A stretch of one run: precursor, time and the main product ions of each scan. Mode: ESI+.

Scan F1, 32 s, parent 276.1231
m/z: 276.123,212.092,114.055,235.170,217.111,213.095,99.044,253.881,216.103,258.111
Height: 100,49,27,16,6,3,3,2,2,2

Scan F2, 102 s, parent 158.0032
m/z: 125.003,106.992,128.951,97.008,55.935,146.962,135.946,153.956,88.969,78.997,125.961,90.948,107.951,72.937
Height: 100,56,42,35,30,23,22,11,9,9,7,7,7,6

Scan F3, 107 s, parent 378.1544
m/z: 228.102,188.107,229.105,288.122,378.154,189.114,302.138,260.093
Height: 100,23,13,13,12,7,6,6

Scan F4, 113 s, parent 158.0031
m/z: 125.003,106.992,128.951,97.008,55.935,146.961,135.945,153.956,78.997,88.968,107.951,125.961,90.948,72.937
Height: 100,57,40,34,25,20,19,10,10,8,7,7,5,5

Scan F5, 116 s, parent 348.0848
m/z: 348.085,89.060,80.948,173.164,217.040,344.882,341.025,177.139,199.182
Height: 100,7,6,6,6,6,5,5,5

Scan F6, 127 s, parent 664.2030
m/z: 210.089,228.100,386.122,342.132,368.111,207.027,387.126,324.121,211.092,229.103,301.073,137.021,188.107
Height: 100,79,74,19,19,16,16,11,11,8,6,5,4

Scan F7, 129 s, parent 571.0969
m/z: 301.073,293.013,302.075
Height: 100,17,14

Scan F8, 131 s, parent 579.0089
m/z: 345.000,308.987,301.072,326.991,363.011,272.001,579.003,156.012,346.005,290.014,309.132,460.666,420.132,396.978
Height: 100,66,28,21,20,10,8,7,7,7,6,5,5,4

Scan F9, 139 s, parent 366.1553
m/z: 192.102,193.106,90.977
Height: 100,13,10

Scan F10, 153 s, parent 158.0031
m/z: 125.003,106.992,97.008,128.951,55.935,146.962,135.945,78.997,153.956,88.969,56.965,107.951,125.961,72.937
Height: 100,53,35,30,21,18,17,9,9,7,7,5,5,5

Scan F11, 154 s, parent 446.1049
m/z: 446.105,254.141,286.131,253.132,225.138,162.092,269.128,91.058,152.107,287.135,150.091,135.104,225.102,260.952
Height: 100,18,13,10,6,6,4,3,3,3,2,2,2,2

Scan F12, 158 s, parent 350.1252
m/z: 350.124,90.977,176.107,282.905,222.112,250.109,300.915,229.212,111.058,122.925,95.018,78.011
Height: 100,45,10,10,8,7,6,5,5,5,5,4

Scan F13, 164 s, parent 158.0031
m/z: 125.003,106.992,97.008,128.951,55.935,146.961,135.946,153.956,78.997,56.965,125.961,88.969,107.951,90.948
Height: 100,56,37,35,23,18,18,10,9,7,6,6,6,5

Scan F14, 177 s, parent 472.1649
m/z: 472.166,253.134,225.139,254.142,444.174,226.146,269.128,162.092,241.134,286.132,152.107,445.179,122.096,151.100
Height: 100,18,18,14,13,11,10,9,7,6,2,2,2,2

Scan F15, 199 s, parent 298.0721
m/z: 232.928,250.939,184.042,84.960,204.933,214.917,158.927,87.044,136.076,176.938,186.924,222.943
Height: 100,49,16,15,15,15,11,10,10,6,5,5

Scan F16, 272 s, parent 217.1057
m/z: 217.105,80.948,72.081,173.081,149.012,155.070,200.129,176.972,111.044,90.977,177.006,131.002
Height: 100,43,28,20,19,18,8,8,7,5,5,5

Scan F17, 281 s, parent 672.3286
m/z: 268.097,314.138,286.107,269.100,315.141,287.110
Height: 100,41,36,15,7,5

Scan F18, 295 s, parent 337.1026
m/z: 337.101,80.948,308.089,57.071,88.004,63.040
Height: 100,8,2,2,1,1

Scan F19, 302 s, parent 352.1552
m/z: 311.126,142.939,312.128,80.948,230.140
Height: 100,50,16,7,5

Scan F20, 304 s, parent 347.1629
m/z: 347.162,80.948,90.977,167.179,93.992
Height: 100,16,7,4,3

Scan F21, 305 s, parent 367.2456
m/z: 367.246,199.170,59.050,231.209,63.066,57.940
Height: 100,5,4,3,3,2

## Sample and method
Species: Mus musculus
Instrument: Q Exactive
Preparation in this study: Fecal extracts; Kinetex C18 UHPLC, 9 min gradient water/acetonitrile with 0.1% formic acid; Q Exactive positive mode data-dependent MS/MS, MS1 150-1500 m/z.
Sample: run type: standard; material: feces; strain: C57BL/6N; method: C18 UHPLC, Q Exactive, positive mode
Title: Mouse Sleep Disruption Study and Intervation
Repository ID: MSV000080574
